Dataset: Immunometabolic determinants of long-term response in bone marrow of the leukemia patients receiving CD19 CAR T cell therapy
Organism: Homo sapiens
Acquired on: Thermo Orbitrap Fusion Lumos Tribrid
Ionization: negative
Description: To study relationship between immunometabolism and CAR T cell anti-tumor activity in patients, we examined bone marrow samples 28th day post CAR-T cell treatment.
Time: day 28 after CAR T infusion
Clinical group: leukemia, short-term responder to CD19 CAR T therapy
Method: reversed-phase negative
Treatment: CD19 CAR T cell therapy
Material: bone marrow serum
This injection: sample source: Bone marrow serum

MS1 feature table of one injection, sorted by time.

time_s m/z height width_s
541 335.0137 8.6e5 52
541 379.0199 7.2e5 46
541 224.9961 6.9e5 38
541 319.0192 6.2e5 38
541 299.0130 6.1e5 48
541 251.0116 3.9e5 43
541 281.0219 3.1e5 38
541 402.9844 2.2e5 9
541 559.0223 2.1e5 4
542 325.0098 1.2e6 23
542 204.9894 9.1e5 42
542 321.1474 5.6e5 5
542 525.0002 2.1e5 11
542 369.0353 7.6e5 51
542 282.9811 5.5e5 34
542 331.0211 4.3e5 144
542 263.0119 4.2e5 89
543 309.1710 1.2e6 3
543 347.0137 6.9e5 48
543 359.0139 6.8e5 49
543 334.9773 4.7e5 19
543 270.9814 3.4e5 42
543 187.1340 3.3e5 7
544 332.9982 9.6e5 51
544 232.9843 8.4e5 6
544 367.0197 7.3e5 68
544 381.0353 4.5e5 53
544 134.8946 3.5e5 54
544 344.9793 3.5e5 4
544 561.0196 2.5e5 21
544 345.0353 2.1e5 4
544 492.9934 2.0e5 4
544 458.9904 1.9e5 8
544 399.0262 7.6e5 52
544 216.9894 4.9e5 53
544 366.9832 3.8e5 32
544 285.9893 2.2e5 103
545 527.1939 6.1e5 4
545 439.0397 3.9e5 52
545 330.9825 3.7e5 39
545 285.2071 3.2e5 4
545 143.0714 2.5e5 4
545 393.0358 3.0e5 33
545 391.0394 2.6e5 38
546 370.9948 9.3e5 39
546 236.9958 7.0e5 63
546 351.0261 3.4e5 51
547 343.0005 1.2e6 23
547 569.3653 3.7e5 47
547 295.0199 2.9e5 73
547 403.0389 2.8e5 36
547 322.9943 1.2e6 34
547 356.9791 4.5e5 24
547 373.0296 3.3e5 34
548 497.0445 3.1e5 30
548 547.0420 3.0e5 27
548 298.9762 2.7e5 5
548 377.0045 8.9e5 55
548 401.0419 5.9e5 39
548 389.0228 5.6e5 39
548 325.1845 4.4e5 82
548 392.9800 4.3e5 25
548 415.0578 3.0e5 36
548 455.0531 2.3e5 5
549 195.1390 8.6e5 2
549 417.0367 4.7e5 61
549 371.0322 3.1e5 32
549 405.0363 3.0e5 23
549 592.3628 3.0e5 12
549 359.0329 2.9e5 47
550 343.0196 6.5e5 70
550 508.3408 3.3e5 43
550 411.0462 3.3e5 44
550 425.0426 2.3e5 7
550 575.0359 2.2e5 5
550 369.0165 6.1e5 49
550 364.9853 4.5e5 47
550 383.0317 3.9e5 39
550 383.0511 3.1e5 34
550 595.0227 2.4e5 4
550 463.0596 2.3e5 3
550 173.9262 2.2e5 5
551 375.0070 9.7e5 37
551 336.9731 2.8e5 5
551 355.0005 1.3e6 30
551 321.1475 5.1e5 6
551 491.0534 2.9e5 8
552 524.3361 5.2e5 17
553 323.1632 6.5e5 5
553 391.0203 5.8e5 43
553 363.0272 4.9e5 120
553 341.2334 4.7e5 6
553 325.0291 2.8e5 57
553 402.9839 2.4e5 9
553 489.0369 5.1e5 52
554 415.0020 1.0e6 44
554 407.0141 8.3e5 42
554 388.9856 6.4e5 24
554 565.0321 3.6e5 32
554 471.0463 3.4e5 49
554 258.9812 3.3e5 4
554 445.0489 2.9e5 29
554 579.0488 2.1e5 7
554 401.0229 6.8e5 41
554 575.0152 2.5e5 4
555 271.1914 8.2e5 2
555 208.9843 2.4e5 5
555 437.0428 2.3e5 15
555 285.2070 9.2e5 4
555 431.0525 2.5e5 23
556 248.9960 5.7e5 95
556 283.1914 3.2e5 4
556 378.9832 2.9e5 21
556 563.0348 2.8e5 6
556 351.0448 2.3e5 5
558 443.0527 2.8e5 34
558 571.0220 2.5e5 10
558 528.1779 1.1e6 4
558 239.9030 2.5e5 5
559 449.0433 4.5e5 58
559 453.0365 4.4e5 52
560 409.0115 7.6e5 50
560 471.2425 6.4e5 7
560 521.0433 4.6e5 44
560 465.0368 4.4e5 64
560 553.0502 3.5e5 19
560 380.9794 2.5e5 13
560 313.2387 1.2e6 3
560 392.9983 7.9e5 45
560 412.9864 4.8e5 43
560 312.1723 4.7e5 33
560 423.0274 4.3e5 57
560 595.0221 3.5e5 78
560 583.0224 2.4e5 8
561 390.9834 3.0e5 13
561 419.0141 8.9e5 42
561 432.9926 7.4e5 44
561 421.0296 5.4e5 46
561 503.0530 2.7e5 12
562 281.2484 9.8e5 2
562 372.9912 9.7e5 25
562 439.0204 9.0e5 34
562 360.9918 7.3e5 30
562 340.9850 7.2e5 24
562 420.9927 7.1e5 32
562 473.0243 7.0e5 53
562 523.0401 5.3e5 39
562 410.9898 5.0e5 47
562 443.0334 4.9e5 45
562 368.9792 4.3e5 26
562 571.0407 3.9e5 66
562 415.0389 3.1e5 35
562 320.9790 3.0e5 15
562 573.0378 2.6e5 12
563 488.9989 7.4e5 40
563 471.0270 5.7e5 45
563 424.9867 4.2e5 60
564 459.2735 8.4e5 2
564 609.0389 2.7e5 4
564 554.3466 1.2e6 14
564 452.9986 8.8e5 36
564 455.0337 4.7e5 47
564 475.0398 3.9e5 51
564 497.0427 3.6e5 37
564 492.9926 3.3e5 40
564 494.3254 3.3e5 11
565 437.0049 8.3e5 46
565 441.0366 4.6e5 54
565 585.0184 4.6e5 54
565 448.9866 4.2e5 40
565 537.0379 3.7e5 70
565 413.0422 3.6e5 45
565 847.5900 2.9e5 11
565 871.5513 2.2e5 7
566 427.0021 8.3e5 50
566 433.0298 5.4e5 48
566 495.0457 4.0e5 47
566 460.9869 3.2e5 10
566 188.9978 3.0e5 6
566 229.0540 2.8e5 4
566 246.9814 2.5e5 21
566 327.0250 2.4e5 11
566 178.2955 6.2e5 30
566 503.0337 5.2e5 40
566 555.0282 3.8e5 67
566 459.0471 3.5e5 68
567 404.9988 6.7e5 45
567 487.0404 3.7e5 52
568 400.9863 5.2e5 42
568 299.2229 4.8e5 3
568 464.9795 3.7e5 3
568 481.0497 3.6e5 40
568 557.0049 2.9e5 5
568 218.9883 2.3e5 4
569 511.0207 7.6e5 44
569 524.9988 4.5e5 45
569 436.9865 4.1e5 60
569 236.9793 3.1e5 16
569 414.9832 2.7e5 6
569 451.0208 8.3e5 44
569 464.9987 8.1e5 41
569 457.0113 8.1e5 40
569 493.0304 6.3e5 46
569 470.9890 5.1e5 33
569 494.9893 3.3e5 27
569 306.9822 2.9e5 8
570 573.0183 3.3e5 77
570 238.9943 3.2e5 14
570 462.9831 2.8e5 7
570 428.9802 2.5e5 5
570 176.9978 2.5e5 14
570 509.0436 4.1e5 94
570 465.0549 4.1e5 60
570 473.0432 3.5e5 49
570 538.9959 3.1e5 15
571 285.2070 8.3e5 3
571 483.0274 5.8e5 59
571 581.0442 4.4e5 62
571 577.0113 4.2e5 26
571 173.9262 3.8e5 18
571 617.0251 3.0e5 8
572 489.0177 7.2e5 44
572 515.0336 5.0e5 59
572 506.9893 3.7e5 23
572 497.0610 3.7e5 33
572 547.0019 3.5e5 53
572 504.9926 3.4e5 28
572 361.0291 3.0e5 6
572 143.0714 2.9e5 6
572 557.0437 2.6e5 3
573 444.9927 6.0e5 41
573 525.0368 5.0e5 42
573 514.9955 3.9e5 50
573 583.0405 3.8e5 24
573 541.0507 3.7e5 48
573 611.0344 3.2e5 15
573 505.0495 3.1e5 38
573 502.9954 4.9e5 37
573 450.9830 4.3e5 30
573 485.0430 3.5e5 35
573 575.0341 2.3e5 3
574 242.9866 6.5e5 51
574 567.0080 3.5e5 28
574 569.3656 3.1e5 17
574 446.9897 4.0e5 65
574 313.2387 2.5e5 7
574 583.0213 2.3e5 3
575 469.0113 8.0e5 49
575 438.9830 2.7e5 11
575 477.0548 2.6e5 6
575 383.0312 2.5e5 4
576 482.9891 4.6e5 36
576 339.2000 4.0e5 45
576 575.0533 3.5e5 42
576 535.0401 3.6e5 38
576 547.0407 2.9e5 25
577 870.5479 6.4e5 118
577 458.9893 4.3e5 44
577 525.0559 4.1e5 52
577 527.0521 3.9e5 34
577 307.0186 2.5e5 21
577 315.2543 1.3e6 2
577 526.3516 8.0e5 16
577 471.2426 3.7e5 7
577 390.9823 3.4e5 18
577 575.0340 2.7e5 8
578 231.9317 5.2e5 143
578 553.0311 4.3e5 46
578 545.0430 4.2e5 55
578 531.0466 3.9e5 64
578 551.0152 3.8e5 70
578 563.0534 3.1e5 15
578 555.0467 3.1e5 22
578 197.0031 2.2e5 11
579 414.9829 2.9e5 8
579 503.0524 2.9e5 6
579 571.0021 2.8e5 10
579 445.0487 2.8e5 3
579 460.9864 2.8e5 16
579 392.9796 2.7e5 4
579 518.9894 2.6e5 16
579 361.0292 2.6e5 5
579 328.9038 2.5e5 18
579 801.5481 2.5e5 5
579 550.9956 2.4e5 7
579 512.2995 5.6e5 3
579 587.0148 3.2e5 26
579 557.0050 3.1e5 10
580 422.9899 4.1e5 54
580 480.9710 3.6e5 13
580 466.3305 3.3e5 13
580 591.0279 2.9e5 20
580 810.5661 2.3e5 6
580 507.0456 3.0e5 9
582 450.2628 9.1e5 3
582 573.0372 3.5e5 29
582 557.0433 2.7e5 5
582 589.0121 2.3e5 4
582 277.1444 9.7e5 2
582 773.5820 6.3e5 50
582 347.1629 5.2e5 7
582 526.9956 3.4e5 34
582 426.9829 2.8e5 17
583 896.5621 3.3e5 78
583 270.9813 2.6e5 5
583 788.5447 2.5e5 10
583 813.5854 2.3e5 4
583 218.9884 2.3e5 10
583 260.9162 2.2e5 8
583 526.2939 1.0e6 3
583 745.5544 4.2e5 85
583 847.5899 3.8e5 44
583 271.2278 3.4e5 4
583 557.0625 2.2e5 3
584 449.2550 8.9e5 3
584 529.0673 2.9e5 10
584 547.0400 2.7e5 3
585 871.5512 3.3e5 46
585 762.5084 4.0e5 39
585 874.4910 3.9e5 83
585 565.0305 2.7e5 6
586 528.2639 3.5e5 11
586 121.0444 2.7e5 7
586 846.5865 7.7e5 62
586 769.5581 2.9e5 12
586 176.9978 2.8e5 13
586 389.0225 2.7e5 13
587 475.3067 1.1e6 2
587 283.0797 8.7e5 3
587 569.3657 2.5e5 5
588 592.2664 6.9e5 2
588 541.0504 2.8e5 9
589 557.0050 3.0e5 13
589 502.2937 5.9e5 5
590 599.0349 3.7e5 71
590 479.3382 3.3e5 2
590 577.0112 3.0e5 17
590 786.5659 2.9e5 13
590 257.0032 2.4e5 11
590 474.9635 3.9e5 5
590 974.4923 2.5e5 5
591 568.2659 1.1e6 2
591 600.2044 6.3e5 2
591 603.2030 6.0e5 2
591 539.3192 3.2e5 3
592 767.5430 4.8e5 72
592 383.2803 4.7e5 5
592 556.3259 8.5e5 3
592 625.0501 2.7e5 5
592 818.5444 2.1e5 4
593 838.5966 4.8e5 88
593 328.9859 2.8e5 5
593 607.0220 2.5e5 13
593 544.2662 8.5e5 2
593 553.3713 2.7e5 6
594 178.2978 6.5e5 20
594 129.0557 2.8e5 10
595 221.1547 1.0e6 3
595 800.5453 5.0e5 72
595 481.3537 3.9e5 7
595 898.4916 3.1e5 19
595 421.0295 2.8e5 16
595 328.9039 2.4e5 8
595 529.0675 2.2e5 4
595 552.3675 7.6e5 14
595 327.2543 3.4e5 3
595 329.9018 2.5e5 6
596 599.0148 2.8e5 5
596 129.9363 3.9e5 67
596 492.3461 2.8e5 9
596 410.9899 2.7e5 16
596 475.0399 2.6e5 9
597 173.9262 3.6e5 28
597 818.5436 2.4e5 3
597 575.0339 2.2e5 5
597 571.0210 3.4e5 35
597 422.9898 2.6e5 12
598 372.1428 4.9e5 55
598 687.5452 3.9e5 71
598 104.9289 3.3e5 67
598 775.5963 3.1e5 61
598 617.0248 2.7e5 6
598 245.0034 2.6e5 22
598 839.6004 2.6e5 27
598 412.9866 2.5e5 4
598 541.0505 2.4e5 6
598 793.5361 2.4e5 4
599 146.9234 1.1e6 96
599 894.5480 5.0e5 58
599 749.5743 3.4e5 54
599 774.5852 3.0e5 43
599 342.9828 2.8e5 17
599 364.9858 2.7e5 5
599 526.9956 2.4e5 15
599 579.0649 2.3e5 5
600 194.9243 5.0e5 92
600 423.0272 2.4e5 9
600 492.9923 2.3e5 7
600 128.9968 1.9e5 7
600 419.3018 7.8e5 2
